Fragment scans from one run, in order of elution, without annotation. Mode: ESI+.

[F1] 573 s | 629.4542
107.0531,0.127
133.0722,0.068
147.0901,0.055
159.0921,0.102
161.1075,0.045
173.1090,0.070
197.1109,0.044
267.1936,0.044
325.2020,1.000
326.2055,0.197
327.2161,0.140
328.2199,0.046
341.1960,0.154
626.4366,0.059
626.5301,0.184
627.4385,0.271
627.5353,0.096
629.4538,0.562

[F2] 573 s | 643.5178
262.2364,0.664
263.2411,0.123
264.2516,0.151
280.2500,0.316
337.1664,0.113
339.1808,0.105
353.1990,0.234
354.2023,0.184
355.1776,0.155
356.1831,0.103
500.4785,1.000
501.4827,0.395
502.4936,0.237
518.4904,0.867
519.4943,0.361
520.5023,0.260
640.4409,0.732
641.4405,0.515

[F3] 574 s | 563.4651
95.0517,0.081
121.0709,0.051
133.0742,0.048
135.0885,0.071
145.0739,0.042
147.0900,0.045
149.1065,0.106
159.0920,0.049
205.1739,0.043
215.1602,0.149
233.1716,0.195
307.2130,0.145
313.2615,1.000
314.2650,0.243

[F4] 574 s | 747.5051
184.0507,0.216
185.0544,0.020
239.2184,0.010
313.2617,0.027
314.2654,0.009
428.3672,0.029
429.3721,0.012
491.2574,0.078
492.2618,0.024
497.3056,0.184
498.3087,0.062
499.3102,0.010
744.5862,0.019
745.5879,0.013
747.5047,1.000

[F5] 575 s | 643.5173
95.0517,0.071
262.2372,0.651
263.2416,0.148
264.2521,0.189
280.2491,0.330
339.1823,0.174
355.1773,0.189
356.1847,0.174
500.4790,0.970
501.4837,0.422
502.4926,0.306
503.4991,0.073
518.4905,1.000
519.4935,0.388
520.5050,0.294
521.5112,0.081
640.4542,0.152
641.4230,0.423

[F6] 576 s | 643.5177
262.2371,0.761
263.2414,0.111
264.2518,0.264
280.2485,0.345
339.1826,0.155
355.1787,0.092
356.1850,0.191
385.2301,0.094
500.4791,0.910
501.4813,0.396
502.4966,0.342
503.4989,0.107
518.4905,1.000
519.4930,0.345
520.5038,0.384
521.5118,0.079
640.4509,0.108
641.4290,0.284

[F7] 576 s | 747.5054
184.0506,1.000
185.0547,0.058
428.3658,0.102
497.3048,0.064
744.5870,0.103
745.5907,0.054
747.5031,0.420

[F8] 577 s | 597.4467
147.0919,0.042
157.0753,0.041
325.2048,0.045
339.1807,0.099
341.1994,0.214
342.2005,0.048
343.2096,0.051
594.4174,0.238
594.5471,0.083
595.4311,1.000
597.4435,0.812

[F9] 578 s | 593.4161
107.0542,0.066
121.0715,0.030
149.0709,0.034
165.0666,0.036
177.0688,0.028
310.2983,0.034
337.1681,0.157
338.1677,0.044
339.1814,0.211
340.1877,0.049
341.2002,0.066
355.1791,0.054
525.3850,0.031
590.3876,0.026
590.4353,0.030
591.4106,0.114
591.4416,0.126
593.4167,1.000

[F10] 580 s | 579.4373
79.0171,0.049
81.0323,0.061
107.0536,0.191
121.0711,0.053
147.0902,0.129
159.0915,0.111
161.1060,0.058
175.0859,0.048
175.1235,0.057
211.1298,0.066
267.1915,0.056
293.1955,0.077
325.2031,1.000
326.2068,0.227
327.2126,0.074
576.4269,0.201
577.4241,0.416
579.4360,0.971

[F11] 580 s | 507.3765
97.0317,0.016
109.0686,0.013
127.0468,0.020
149.1061,0.015
177.0636,0.012
226.1629,0.019
233.1749,0.019
256.2819,0.019
283.2547,0.021
339.1785,0.026
341.1978,0.013
369.1890,0.012
504.3320,0.020
504.4091,0.041
504.4510,0.017
505.3301,0.013
505.4074,0.015
507.3775,1.000

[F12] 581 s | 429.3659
137.0687,0.055
149.0693,0.148
163.0862,0.179
165.0660,1.000
166.0707,0.102
175.0885,0.043
177.0675,0.165
187.0894,0.047
191.0845,0.151
201.1055,0.048
205.1018,0.146
219.1186,0.084
233.1346,0.049
427.2038,0.050
429.3650,0.150

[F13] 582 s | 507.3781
81.0323,0.021
105.0365,0.028
111.0858,0.027
121.0711,0.021
133.0693,0.018
139.0816,0.023
149.0710,0.033
151.0858,0.018
171.0896,0.018
184.0508,0.018
232.1543,0.026
233.1741,0.027
256.2803,0.022
437.1835,0.019
504.4056,0.083
505.3392,0.025
505.3961,0.062
507.3770,1.000

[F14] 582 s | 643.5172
193.0974,0.166
262.2371,0.442
263.2400,0.098
264.2537,0.374
280.2490,0.258
339.1826,0.114
356.1851,1.000
357.1906,0.300
500.4800,0.648
501.4826,0.201
502.4940,0.442
503.4985,0.146
518.4907,0.638
519.4933,0.195
520.5046,0.456
521.5070,0.146
573.3847,0.104
641.4656,0.330

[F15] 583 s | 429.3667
137.0676,0.059
149.0699,0.138
163.0873,0.154
165.0662,1.000
166.0695,0.107
175.0886,0.078
177.0678,0.188
191.0853,0.118
205.1021,0.183
219.1183,0.068
367.1771,0.064
427.1998,0.051
429.3661,0.143

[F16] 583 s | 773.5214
184.0503,0.845
185.0533,0.044
262.2383,0.112
299.0495,0.063
355.0597,0.072
497.3067,0.138
498.3027,0.041
500.4804,0.144
517.2786,0.051
518.2826,0.041
518.4885,0.144
770.5471,0.040
771.5721,0.070
773.5225,1.000

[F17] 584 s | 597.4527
339.1820,0.054
594.4271,0.042
595.4330,1.000

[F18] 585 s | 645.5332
256.2480,0.096
262.2368,0.486
264.2538,0.793
265.2577,0.165
280.2488,0.547
281.2567,0.093
349.2629,0.129
500.4783,0.768
501.4804,0.356
502.4944,0.774
503.4973,0.307
518.4906,0.882
519.4939,0.341
520.5052,1.000
521.5115,0.431
583.4724,0.115
642.4780,0.166
643.4914,0.371

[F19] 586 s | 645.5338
262.2377,0.448
264.2533,0.823
265.2549,0.109
280.2492,0.433
281.2504,0.076
339.1834,0.097
356.1863,0.113
500.4783,0.663
501.4841,0.219
502.4938,0.871
503.4994,0.392
518.4905,0.547
519.4948,0.216
520.5066,1.000
521.5107,0.391
642.4845,0.158
643.4363,0.151
643.4922,0.290

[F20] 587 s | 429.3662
149.0692,0.086
163.0877,0.126
165.0658,1.000
166.0707,0.098
177.0672,0.128
177.1031,0.041
187.0879,0.046
191.0852,0.127
201.1079,0.061
205.1012,0.206
219.1185,0.086
233.1382,0.061
367.1769,0.101
368.1829,0.048
427.2030,0.047
429.3658,0.149

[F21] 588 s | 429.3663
135.0519,0.049
149.0694,0.121
163.0875,0.182
165.0663,1.000
166.0696,0.070
175.0899,0.063
177.0677,0.162
179.0833,0.040
191.0847,0.196
201.1060,0.050
205.1012,0.216
219.1195,0.083
233.1333,0.050
367.1813,0.082
427.2023,0.120
427.2946,0.047
429.3658,0.151

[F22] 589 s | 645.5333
262.2359,0.335
264.2533,0.708
265.2560,0.140
280.2491,0.493
325.2018,0.088
339.1801,0.092
500.4800,0.468
501.4845,0.183
502.4946,1.000
503.4985,0.420
518.4902,0.596
519.4906,0.149
520.5051,0.970
521.5085,0.230
582.4682,0.088
583.4693,0.125
642.4694,0.162
643.4872,0.470

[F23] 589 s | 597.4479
131.0585,0.043
157.0771,0.044
295.1539,0.045
313.2597,0.061
325.2023,0.107
339.1830,0.076
341.1994,0.158
343.2128,0.135
537.4251,0.052
551.4398,0.102
552.4433,0.061
579.4331,0.156
580.4416,0.100
581.4467,0.045
594.4188,0.049
594.5471,0.096
595.4341,0.685
597.4479,1.000

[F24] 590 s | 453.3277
187.0141,1.000
188.0176,0.121
205.0253,0.049
453.3294,0.123

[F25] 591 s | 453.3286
187.0142,1.000
188.0177,0.125
453.3255,0.182

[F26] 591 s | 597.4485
289.1613,0.056
313.2596,0.058
325.2037,0.099
339.1841,0.083
341.1993,0.168
342.1996,0.065
343.2143,0.080
411.2468,0.047
413.3375,0.047
429.3243,0.045
497.3909,0.053
579.4355,0.144
580.4428,0.114
594.4459,0.068
594.5455,0.112
595.4348,0.551
595.5481,0.051
597.4488,1.000

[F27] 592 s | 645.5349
262.2381,0.259
264.2531,0.800
265.2552,0.155
280.2492,0.368
295.1573,0.079
343.2140,0.084
500.4788,0.448
501.4816,0.155
502.4948,0.852
503.4985,0.391
504.5026,0.080
518.4903,0.388
519.4950,0.185
520.5055,1.000
521.5095,0.386
522.5125,0.089
642.4806,0.083
643.4888,0.202

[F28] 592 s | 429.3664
137.0683,0.059
149.0697,0.112
163.0865,0.161
165.0661,1.000
166.0703,0.124
175.0880,0.053
177.0677,0.154
187.0890,0.041
191.0849,0.169
201.1077,0.042
205.1020,0.132
219.1181,0.080
233.1340,0.049
429.3658,0.151

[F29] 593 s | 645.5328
121.0706,0.094
262.2366,0.205
264.2526,0.719
265.2546,0.183
280.2490,0.378
325.2002,0.240
343.2133,0.198
500.4789,0.397
501.4877,0.144
502.4940,0.947
503.4995,0.418
518.4902,0.366
519.4917,0.130
520.5061,1.000
521.5095,0.402
581.4509,0.137
582.4529,0.100
643.4868,0.170

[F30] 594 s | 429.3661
137.0678,0.053
149.0699,0.153
163.0868,0.186
165.0662,1.000
166.0698,0.101
175.0875,0.078
177.0679,0.173
191.0841,0.148
205.1019,0.140
219.1189,0.088
233.1344,0.047
429.3669,0.127

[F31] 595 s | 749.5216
107.0539,0.015
184.0503,0.099
313.2636,0.017
325.2024,0.202
326.2057,0.058
327.2106,0.013
361.2636,0.014
428.3655,0.014
493.2729,0.046
494.2745,0.022
497.3042,0.126
498.3100,0.041
581.4516,0.167
582.4557,0.081
688.5210,0.012
746.5649,0.043
747.5498,0.025
749.5207,1.000

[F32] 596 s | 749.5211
184.0504,0.037
239.2206,0.008
313.2617,0.019
314.2625,0.006
325.2022,0.027
326.2059,0.008
493.2724,0.062
494.2781,0.018
497.3052,0.158
498.3068,0.039
499.3082,0.011
581.4517,0.021
582.4587,0.010
746.5692,0.016
747.5592,0.016
749.5205,1.000

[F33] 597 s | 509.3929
84.9924,0.006
256.2481,0.016
264.2556,0.005
283.2468,0.015
507.3823,0.007
509.3928,1.000

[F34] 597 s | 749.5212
184.0502,0.014
239.2193,0.008
313.2611,0.021
475.3231,0.008
493.2727,0.067
494.2786,0.021
497.3050,0.173
498.3085,0.044
499.3102,0.008
746.5617,0.007
747.5666,0.007
749.5204,1.000

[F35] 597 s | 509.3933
256.2490,0.041
256.2855,0.005
283.2479,0.010
284.2559,0.006
289.1665,0.006
509.3928,1.000

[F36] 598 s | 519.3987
109.0684,0.031
163.0508,0.017
165.0660,0.019
179.0841,0.019
208.1133,0.030
237.1293,0.161
238.1259,0.017
263.1557,0.015
264.2517,0.019
280.2575,0.019
477.3458,0.023
502.4994,0.020
516.3633,0.019
516.4054,0.035
516.4646,0.016
517.2573,0.029
517.3740,0.056
519.3994,1.000

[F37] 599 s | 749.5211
104.0747,0.007
184.0501,0.055
185.0520,0.009
239.2216,0.011
313.2593,0.020
325.2018,0.010
361.2608,0.012
493.2737,0.078
494.2764,0.023
497.3052,0.171
498.3091,0.050
499.3151,0.009
581.4578,0.009
746.5586,0.029
747.5101,0.011
747.5660,0.026
749.5211,1.000

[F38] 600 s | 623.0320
84.9932,0.052
289.9298,0.057
331.9452,0.053
351.9495,0.049
393.9630,0.134
413.9690,0.084
415.9647,0.103
455.9829,0.110
457.9785,0.046
475.9888,0.180
477.9852,0.320
540.0031,0.830
541.0009,0.083
558.0157,0.271
621.4520,0.065
623.0320,1.000

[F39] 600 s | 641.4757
262.2375,0.016
264.2527,0.045
280.2505,0.022
323.1882,0.012
383.2114,0.035
385.2263,0.028
500.4751,0.018
502.4942,0.051
518.4893,0.014
520.5053,0.052
579.4371,0.019
581.4542,0.138
582.4565,0.055
583.4611,0.015
638.5399,0.029
639.4593,0.175
639.5364,0.014
641.4752,1.000

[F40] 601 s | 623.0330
84.9927,0.046
289.9284,0.071
331.9436,0.081
351.9497,0.076
373.9556,0.048
393.9638,0.155
413.9680,0.112
415.9658,0.082
455.9815,0.154
457.9781,0.044
475.9882,0.157
477.9838,0.309
478.9817,0.038
540.0046,0.846
541.0044,0.109
558.0118,0.241
621.4520,0.063
623.0313,1.000

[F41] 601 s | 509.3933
84.9935,0.010
95.0518,0.022
104.0735,0.010
113.0669,0.008
137.0679,0.007
153.1010,0.010
171.0926,0.008
235.1886,0.013
251.1831,0.015
256.2480,0.059
257.2502,0.010
270.2056,0.011
283.2498,0.032
284.3185,0.014
339.1805,0.013
356.3761,0.018
507.3922,0.007
509.3928,1.000

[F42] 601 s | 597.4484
159.0924,0.046
308.1982,0.072
310.2139,0.106
339.1819,0.066
341.1972,0.182
342.2047,0.060
343.2130,0.112
345.2292,0.064
579.4325,0.049
594.4507,0.069
594.5388,0.100
595.4340,1.000
595.5466,0.065
597.4490,0.751

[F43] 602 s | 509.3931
81.0330,0.011
84.9914,0.013
95.0511,0.018
105.0366,0.009
109.0682,0.017
113.0629,0.012
123.0864,0.015
147.0894,0.019
209.0624,0.010
256.2490,0.080
257.1333,0.010
274.2614,0.011
283.2488,0.081
311.2865,0.015
339.1902,0.012
356.3754,0.019
507.3383,0.009
509.3932,1.000

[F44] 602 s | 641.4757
262.2354,0.069
264.2536,0.172
280.2493,0.083
325.2043,0.038
383.2114,0.148
384.2167,0.039
385.2278,0.092
500.4795,0.094
502.4937,0.148
518.4916,0.086
520.5034,0.179
579.4344,0.093
581.4507,0.124
582.4563,0.087
638.5374,0.172
639.4610,0.818
639.5385,0.086
641.4774,1.000

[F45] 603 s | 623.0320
84.9934,0.051
125.9624,0.043
289.9322,0.053
311.9348,0.045
331.9442,0.075
351.9493,0.052
393.9625,0.155
413.9682,0.090
415.9653,0.117
455.9829,0.091
457.9804,0.053
475.9879,0.152
477.9853,0.293
540.0045,0.737
541.0045,0.088
558.0148,0.291
621.4550,0.078
623.0327,1.000

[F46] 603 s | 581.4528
107.0531,0.113
131.0565,0.050
133.0720,0.068
147.0902,0.087
157.0749,0.070
159.0907,0.107
173.1080,0.083
197.1111,0.052
211.1278,0.081
267.1951,0.204
268.1975,0.054
284.2221,0.060
285.2079,0.074
323.1876,0.048
325.2020,0.769
326.2055,0.226
579.4376,0.167
581.4518,1.000

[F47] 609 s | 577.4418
107.0535,0.048
133.0716,0.020
135.0888,0.014
147.0887,0.019
159.0920,0.025
173.1082,0.014
237.1270,0.016
267.1942,0.020
295.1745,0.099
296.1764,0.017
323.1852,0.016
325.2013,0.339
326.2065,0.026
535.3923,0.026
574.4461,0.019
575.3983,0.125
575.4623,0.034
577.4421,1.000

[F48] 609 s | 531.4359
529.4194,0.893
531.4355,1.000

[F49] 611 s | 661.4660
161.0334,0.011
179.0488,0.021
197.0591,0.017
207.0440,0.027
225.0569,0.151
226.0611,0.017
377.1821,0.021
437.2072,0.031
438.2170,0.013
489.3138,0.046
546.3737,0.016
549.3359,0.130
550.3386,0.047
601.4421,0.071
602.4472,0.033
658.5038,0.107
659.4951,0.074
661.4651,1.000

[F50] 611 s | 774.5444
120.9356,0.294
145.9709,0.109
163.9836,0.758
184.0505,0.165
307.2853,0.169
445.2623,0.071
463.2155,0.237
611.5376,0.080
633.5215,0.461
634.5264,0.172
651.5367,0.082
731.5025,0.911
732.5065,0.531
733.5040,0.120
771.5535,0.135
771.6257,0.085
772.5699,0.196
774.5427,1.000

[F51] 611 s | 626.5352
84.9925,0.141
144.0736,0.055
157.0258,0.027
209.1703,0.029
239.2186,0.028
297.1921,0.096
311.2086,0.073
339.2464,0.030
369.1916,0.029
541.0048,0.054
558.4824,0.079
559.4865,0.028
623.0319,0.282
623.4622,0.113
624.0328,0.107
624.4712,0.063
624.5189,0.276
626.5353,1.000

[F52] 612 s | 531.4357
250.2370,0.047
262.2371,0.537
280.2491,0.088
529.4195,0.192
531.4354,1.000

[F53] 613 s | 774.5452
120.9360,0.266
145.9712,0.071
163.9833,0.647
184.0515,0.152
307.2858,0.209
445.2672,0.066
463.2168,0.231
464.2184,0.083
611.5435,0.104
612.5423,0.087
633.5219,0.450
634.5255,0.238
731.5004,0.934
732.5054,0.502
733.5099,0.097
771.5623,0.079
772.5693,0.150
774.5439,1.000

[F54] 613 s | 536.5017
250.2359,0.075
262.2369,1.000
263.2402,0.211
280.2490,0.168
281.2527,0.042

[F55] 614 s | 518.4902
250.2355,0.104
262.2368,1.000
263.2401,0.213
280.2489,0.180

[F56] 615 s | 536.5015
250.2363,0.076
262.2369,1.000
263.2405,0.228
280.2491,0.171
281.2520,0.042

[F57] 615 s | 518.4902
250.2355,0.103
256.2486,0.045
262.2371,1.000
263.2418,0.189
280.2487,0.178

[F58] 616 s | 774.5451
120.9366,0.249
145.9695,0.078
163.9836,0.640
184.0511,0.077
307.2864,0.177
445.2639,0.045
463.2172,0.216
611.5402,0.118
612.5449,0.052
633.5220,0.344
634.5266,0.205
635.5272,0.054
731.5008,1.000
732.5037,0.452
733.5047,0.114
771.5719,0.069
772.5738,0.124
774.5433,0.854

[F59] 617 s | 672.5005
150.0617,0.025
218.1314,0.059
352.2516,0.409
353.2576,0.072
354.2656,0.028
416.2519,0.591
417.2557,0.151
418.2542,0.035
608.5015,0.294
609.5063,0.145
610.5092,0.025
669.5046,0.054
669.5847,0.030
670.4957,0.032
670.5636,0.054
672.5007,1.000

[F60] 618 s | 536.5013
179.1203,0.089
250.2352,0.052
256.2471,0.053
262.2368,1.000
263.2408,0.232
264.2485,0.048
280.2492,0.195
281.2511,0.044
282.2632,0.077
533.4512,0.197
534.4540,0.107

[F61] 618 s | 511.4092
256.2472,0.068
257.2495,0.026
283.2475,0.055
356.3813,0.022
508.5771,0.293
509.2564,0.015
509.3940,0.108
509.5824,0.143
511.4087,1.000

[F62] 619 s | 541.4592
109.0687,0.132
123.0871,0.119
149.0684,0.133
149.1054,0.106
165.0658,0.495
171.0924,0.113
179.1208,0.376
180.1235,0.105
203.0834,0.094
205.1000,0.125
205.1374,0.089
217.0993,0.139
264.2527,0.189
283.1931,0.119
287.1874,0.095
303.2209,0.186
321.2312,0.231
541.4583,1.000

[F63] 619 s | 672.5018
147.0917,0.065
149.1063,0.105
161.1087,0.056
175.1246,0.056
352.2527,0.448
353.2551,0.187
355.2166,0.055
381.3443,0.097
416.2542,0.795
417.2543,0.229
418.2597,0.083
558.3766,0.079
608.5021,0.249
609.5023,0.094
629.3770,0.073
669.5046,0.188
670.5061,0.734
672.5002,1.000

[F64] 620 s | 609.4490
197.1095,0.008
353.1980,0.165
354.2012,0.037
355.2095,0.011
589.4528,0.010
607.4653,0.022
609.4477,1.000

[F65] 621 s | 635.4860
121.0699,0.011
133.0737,0.016
145.0742,0.014
151.1195,0.013
225.1477,0.015
253.1808,0.019
349.2609,0.013
353.2194,0.057
354.2216,0.025
579.4370,0.067
580.4420,0.025
581.4507,0.030
593.4362,0.016
632.4813,0.027
632.5275,0.032
633.1509,0.014
633.4835,0.038
635.4872,1.000

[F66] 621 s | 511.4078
253.2468,0.019
254.2342,0.039
256.2475,0.114
282.2643,0.041
283.2498,0.102
284.2468,0.016
356.3802,0.041
508.5770,0.383
509.3939,0.189
509.5823,0.234
511.4081,1.000

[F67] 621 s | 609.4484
353.1986,0.207
354.2024,0.043
355.2097,0.011
607.4675,0.013
609.4480,1.000

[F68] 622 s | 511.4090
254.2305,0.028
256.2487,0.077
257.2487,0.029
282.2627,0.037
283.2485,0.103
284.2485,0.030
356.3824,0.035
508.5775,0.517
509.3929,0.041
509.5821,0.277
511.4092,1.000

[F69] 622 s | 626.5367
84.9922,0.120
99.0116,0.057
121.0716,0.030
135.0877,0.032
144.0750,0.027
209.1692,0.034
297.1944,0.033
309.2042,0.027
311.2089,0.125
327.2163,0.069
369.2321,0.036
609.4789,0.029
623.0314,0.225
623.4657,0.163
624.0337,0.127
624.4670,0.069
624.5223,0.114
626.5358,1.000

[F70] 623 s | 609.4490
133.0724,0.015
145.0724,0.011
147.0889,0.012
159.0922,0.011
341.1970,0.012
352.3839,0.010
353.1984,0.241
354.2013,0.046
355.2114,0.019
549.4255,0.024
607.4534,0.041
609.4485,1.000

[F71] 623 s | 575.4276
119.0547,0.015
173.1086,0.015
179.1217,0.022
191.0064,0.015
276.2170,0.018
317.2383,0.031
321.2298,0.018
323.1849,0.027
351.1650,0.031
352.1707,0.016
463.2981,0.222
464.3048,0.078
572.4573,0.019
572.5037,0.023
573.3983,0.018
573.4479,0.074
573.5236,0.068
575.4261,1.000

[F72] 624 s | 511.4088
256.2462,0.273
283.2483,0.151
284.2499,0.041
356.3766,0.055
508.5773,0.956
509.5816,0.433
511.4079,1.000

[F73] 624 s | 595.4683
107.0534,0.063
173.1084,0.037
175.0879,0.036
201.1448,0.039
225.1457,0.036
310.2145,0.066
310.2952,0.040
325.2048,0.260
326.2051,0.094
339.1832,0.169
339.2198,0.087
341.1944,0.047
343.2126,0.070
592.4575,0.044
592.6727,0.172
593.4395,0.105
593.6871,0.091
595.4661,1.000

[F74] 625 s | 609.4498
95.0530,0.020
107.0544,0.022
121.0699,0.020
133.0720,0.027
145.0740,0.030
159.0912,0.040
173.1099,0.022
197.1106,0.028
225.1446,0.035
226.1485,0.019
253.1802,0.035
325.2023,0.021
341.1957,0.059
353.1985,0.303
354.2028,0.090
355.2073,0.027
607.4658,0.048
609.4495,1.000

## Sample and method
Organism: Sarcophyton glaucum
Acquired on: maXis
Latitude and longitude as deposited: 7.08 N, 134.26 E
Genotype: clade D
Method: C18 reverse phase, ESI positive, maXis
Extract: dichloromethane-methanol (1:1)
Material: soft coral tissue, dried
Study: Sarcophyton coral samples from Palau
